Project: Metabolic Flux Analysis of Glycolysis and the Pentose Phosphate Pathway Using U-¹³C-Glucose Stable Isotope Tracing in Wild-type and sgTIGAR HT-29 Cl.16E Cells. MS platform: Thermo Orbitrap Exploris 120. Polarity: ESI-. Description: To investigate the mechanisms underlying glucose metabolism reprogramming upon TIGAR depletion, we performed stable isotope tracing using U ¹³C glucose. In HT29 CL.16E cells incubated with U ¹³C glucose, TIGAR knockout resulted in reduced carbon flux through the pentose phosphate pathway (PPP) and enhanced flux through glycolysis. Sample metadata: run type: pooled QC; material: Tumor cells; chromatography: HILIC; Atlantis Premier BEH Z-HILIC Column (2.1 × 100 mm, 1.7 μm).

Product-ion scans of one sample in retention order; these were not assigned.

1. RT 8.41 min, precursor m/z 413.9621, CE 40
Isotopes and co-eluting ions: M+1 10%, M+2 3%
- pico m/z 202.079, int. 100
- pico m/z 203.087, int. 84
- pico m/z 201.072, int. 24
- pico m/z 61.988, int. 24
- pico m/z 249.956, int. 8
- pico m/z 143.992, int. 3
- pico m/z 331.961, int. 3

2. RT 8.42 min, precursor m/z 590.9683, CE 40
- pico m/z 202.079, int. 100
- pico m/z 203.087, int. 85
- pico m/z 201.072, int. 27
- pico m/z 59.014, int. 7
- pico m/z 328.985, int. 5
- pico m/z 141.017, int. 4
- pico m/z 246.982, int. 4

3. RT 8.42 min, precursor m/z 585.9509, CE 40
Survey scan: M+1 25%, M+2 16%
- pico m/z 202.079, int. 100
- pico m/z 203.087, int. 89
- pico m/z 201.072, int. 25
- pico m/z 300.853, int. 5
- pico m/z 61.989, int. 4

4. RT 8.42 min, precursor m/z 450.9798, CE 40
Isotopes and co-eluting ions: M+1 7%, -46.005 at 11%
- pico m/z 202.079, int. 100
- pico m/z 203.087, int. 83
- pico m/z 201.071, int. 34
- pico m/z 59.014, int. 11
- pico m/z 286.974, int. 7
- pico m/z 141.018, int. 7
- pico m/z 246.981, int. 4
- pico m/z 204.971, int. 4
- pico m/z 188.939, int. 4
- pico m/z 270.944, int. 4

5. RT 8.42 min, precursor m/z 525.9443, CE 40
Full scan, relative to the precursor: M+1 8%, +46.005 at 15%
- pico m/z 202.079, int. 100
- pico m/z 203.087, int. 81
- pico m/z 201.072, int. 22
- pico m/z 202.056, int. 7
- pico m/z 78.959, int. 7
- pico m/z 79.110, int. 4
- pico m/z 330.362, int. 3

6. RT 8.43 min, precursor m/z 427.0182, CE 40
- pico m/z 202.079, int. 100
- pico m/z 203.086, int. 77
- pico m/z 59.014, int. 28
- pico m/z 141.017, int. 21
- pico m/z 201.071, int. 20
- pico m/z 246.981, int. 12
- pico m/z 116.974, int. 3
- pico m/z 69.025, int. 3

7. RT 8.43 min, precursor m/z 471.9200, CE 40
- pico m/z 203.087, int. 100
- pico m/z 202.079, int. 98
- pico m/z 201.072, int. 31
- pico m/z 61.989, int. 15
- pico m/z 307.913, int. 6
- pico m/z 433.692, int. 4
- pico m/z 119.947, int. 4
- pico m/z 110.015, int. 4
- pico m/z 84.084, int. 4
- pico m/z 79.970, int. 4
- pico m/z 169.114, int. 4

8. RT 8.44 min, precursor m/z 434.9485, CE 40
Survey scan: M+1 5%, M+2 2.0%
- pico m/z 202.079, int. 100
- pico m/z 203.087, int. 88
- pico m/z 201.071, int. 30
- pico m/z 188.940, int. 19
- pico m/z 206.951, int. 11
- pico m/z 270.943, int. 11
- pico m/z 352.947, int. 7
- pico m/z 188.963, int. 5
- pico m/z 92.960, int. 4
- pico m/z 201.032, int. 3

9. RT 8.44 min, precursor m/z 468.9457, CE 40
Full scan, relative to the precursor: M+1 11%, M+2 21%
- pico m/z 202.079, int. 100
- pico m/z 203.087, int. 90
- pico m/z 201.071, int. 28
- pico m/z 59.014, int. 15
- pico m/z 141.017, int. 12
- pico m/z 304.941, int. 8
- pico m/z 222.937, int. 6
- pico m/z 116.973, int. 4

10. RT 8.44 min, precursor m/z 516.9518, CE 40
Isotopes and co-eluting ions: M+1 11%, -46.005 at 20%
- pico m/z 202.079, int. 100
- pico m/z 203.087, int. 89
- pico m/z 201.071, int. 26
- pico m/z 352.944, int. 7
- pico m/z 188.940, int. 7
- pico m/z 270.944, int. 6
- pico m/z 166.844, int. 4

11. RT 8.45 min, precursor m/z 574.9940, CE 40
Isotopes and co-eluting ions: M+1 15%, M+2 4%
- pico m/z 202.079, int. 100
- pico m/z 203.087, int. 86
- pico m/z 201.071, int. 29
- pico m/z 246.982, int. 13
- pico m/z 141.017, int. 12
- pico m/z 59.014, int. 11
- pico m/z 328.983, int. 10
- pico m/z 495.986, int. 4
- pico m/z 203.052, int. 4
- pico m/z 224.769, int. 4
- pico m/z 241.854, int. 3

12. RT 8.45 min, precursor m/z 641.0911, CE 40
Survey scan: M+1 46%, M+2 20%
- pico m/z 202.079, int. 100
- pico m/z 203.087, int. 90
- pico m/z 201.071, int. 28
- pico m/z 61.988, int. 5
- pico m/z 635.713, int. 4
- pico m/z 195.887, int. 4
- pico m/z 51.060, int. 4
- pico m/z 232.192, int. 3
